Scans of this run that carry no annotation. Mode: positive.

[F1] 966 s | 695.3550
high (30-100%): [695.3879 / 695.3805 / 695.3730 / 695.3581 / 695.3506 / 695.3432 / 695.3358]
mid (10-30%): [695.5220 / 695.4587 / 695.4401 / 695.4214 / 695.3246 / 695.3097 / 695.2240]

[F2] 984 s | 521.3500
high (30-100%): [463.3122 / 463.3031 / 463.2939 / 463.2848]
mid (10-30%): [521.3535 / 521.3439 / 463.2696 / 462.8956]
low (0-10%): [461.2920 / 283.0468]

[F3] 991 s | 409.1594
high (30-100%): [409.1638 / 409.1552]
mid (10-30%): [351.1779 / 351.1382 / 244.9521]

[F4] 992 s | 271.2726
high (30-100%): [271.2721]
mid (10-30%): [253.9646 / 217.1960 / 103.0824 / 59.0611]

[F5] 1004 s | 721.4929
high (30-100%): [721.5353 / 721.5239 / 721.5164 / 721.5049 / 721.4936 / 721.4822]
mid (10-30%): [721.7099 / 721.5581 / 721.5429 / 721.4633 / 721.4063 / 721.3759 / 721.3531]
low (0-10%): [721.1445]

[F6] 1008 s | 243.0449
high (30-100%): [243.0470 / 183.0256 / 183.0218 / 183.0160]
mid (10-30%): [187.1467 / 184.9920 / 184.9882 / 184.9824 / 165.9918 / 141.9966 / 141.9932]

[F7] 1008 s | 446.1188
high (30-100%): [446.1182 / 430.0814 / 405.2259 / 59.0653 / 59.0599]

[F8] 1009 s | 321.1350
high (30-100%): [321.1329]
low (0-10%): [304.2377 / 262.9799 / 59.0588]

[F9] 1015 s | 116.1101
high (30-100%): [74.0993]
low (0-10%): [72.0821]

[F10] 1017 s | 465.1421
high (30-100%): [465.1426 / 448.1121 / 432.0774 / 407.2461 / 405.2270 / 301.1363 / 186.9869 / 181.0227 / 74.1006 / 59.0666]

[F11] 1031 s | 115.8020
high (30-100%): [74.0979]
low (0-10%): [72.0832]

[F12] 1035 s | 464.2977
high (30-100%): [464.3040 / 464.2949 / 447.1277 / 447.1157 / 447.1067 / 431.0843]

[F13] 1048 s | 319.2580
high (30-100%): [319.2580]
mid (10-30%): [216.9220]

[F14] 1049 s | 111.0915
high (30-100%): [111.0950 / 111.0920 / 111.0876]
mid (10-30%): [83.0622 / 69.0710]
low (0-10%): [70.0692 / 69.0816 / 69.0429 / 68.0649 / 68.0579 / 68.0497 / 55.0679 / 55.0574 / 55.0166]

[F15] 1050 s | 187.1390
high (30-100%): [169.9713 / 169.9676 / 169.9621]
mid (10-30%): [187.1374 / 145.0981 / 127.9587 / 104.9935 / 104.9891 / 88.0248]

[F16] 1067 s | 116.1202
high (30-100%): [74.0981]
low (0-10%): [72.0833]

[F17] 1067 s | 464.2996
high (30-100%): [464.3008 / 464.2947 / 447.1245 / 447.1125 / 447.1066 / 447.1006]
mid (10-30%): [431.0812 / 74.0993]

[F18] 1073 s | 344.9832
high (30-100%): [344.9807 / 263.0124 / 262.9849 / 262.9803]
mid (10-30%): [263.0215 / 263.0169]

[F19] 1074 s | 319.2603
high (30-100%): [319.2603]
low (0-10%): [277.1477 / 274.9856 / 274.9012 / 260.1062 / 260.0583 / 259.9330 / 245.9375 / 145.0591 / 105.0356]

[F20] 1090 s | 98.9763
high (30-100%): [98.9740]
mid (10-30%): [72.0496 / 58.0652 / 54.9902]
low (0-10%): [71.0493 / 54.9944 / 54.9860]

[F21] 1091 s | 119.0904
high (30-100%): [119.0940 / 91.0610 / 91.0569]
low (0-10%): [88.0208 / 79.0530 / 60.0797 / 60.0578 / 60.0491 / 59.0732 / 58.0729]

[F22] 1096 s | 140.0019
high (30-100%): [140.0019 / 98.9812 / 98.9784 / 98.9741]
mid (10-30%): [139.9986 / 99.0908 / 98.0780 / 58.0718 / 54.9903]
low (0-10%): [54.9840]

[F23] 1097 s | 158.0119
high (30-100%): [158.0133 / 158.0097 / 98.9783 / 98.9740 / 98.9712]
mid (10-30%): [97.9911 / 54.9870]

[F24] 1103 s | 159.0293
high (30-100%): [98.9813 / 98.9785 / 98.9757 / 98.9729]
mid (10-30%): [159.0311]
low (0-10%): [159.0257 / 114.0647 / 85.0336 / 76.0421 / 54.9862]

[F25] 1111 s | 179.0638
high (30-100%): [179.0641 / 134.9086 / 120.9795 / 59.0634]
mid (10-30%): [161.0562 / 148.9872 / 136.0219 / 120.0597 / 120.0489 / 119.0817 / 106.0676 / 89.0579 / 59.0700]

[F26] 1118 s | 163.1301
high (30-100%): [163.1319]
mid (10-30%): [107.0665 / 102.9662 / 101.0938 / 89.0603]
low (0-10%): [55.0542]

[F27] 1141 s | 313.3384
high (30-100%): [296.2640 / 296.1619 / 295.9139 / 293.0070 / 281.2477 / 264.2393 / 246.2271 / 228.8998]

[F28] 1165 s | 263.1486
high (30-100%): [202.9677 / 104.9964 / 104.9906 / 69.0323]

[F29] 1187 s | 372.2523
high (30-100%): [372.2567 / 372.2513 / 355.1184 / 355.1131 / 355.1051]
mid (10-30%): [356.0669 / 355.1663 / 353.9133]

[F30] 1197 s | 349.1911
high (30-100%): [349.1872]
mid (10-30%): [113.0590]

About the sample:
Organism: Homo sapiens
Preparation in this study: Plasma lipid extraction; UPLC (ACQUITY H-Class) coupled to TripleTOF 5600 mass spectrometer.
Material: plasma
Project: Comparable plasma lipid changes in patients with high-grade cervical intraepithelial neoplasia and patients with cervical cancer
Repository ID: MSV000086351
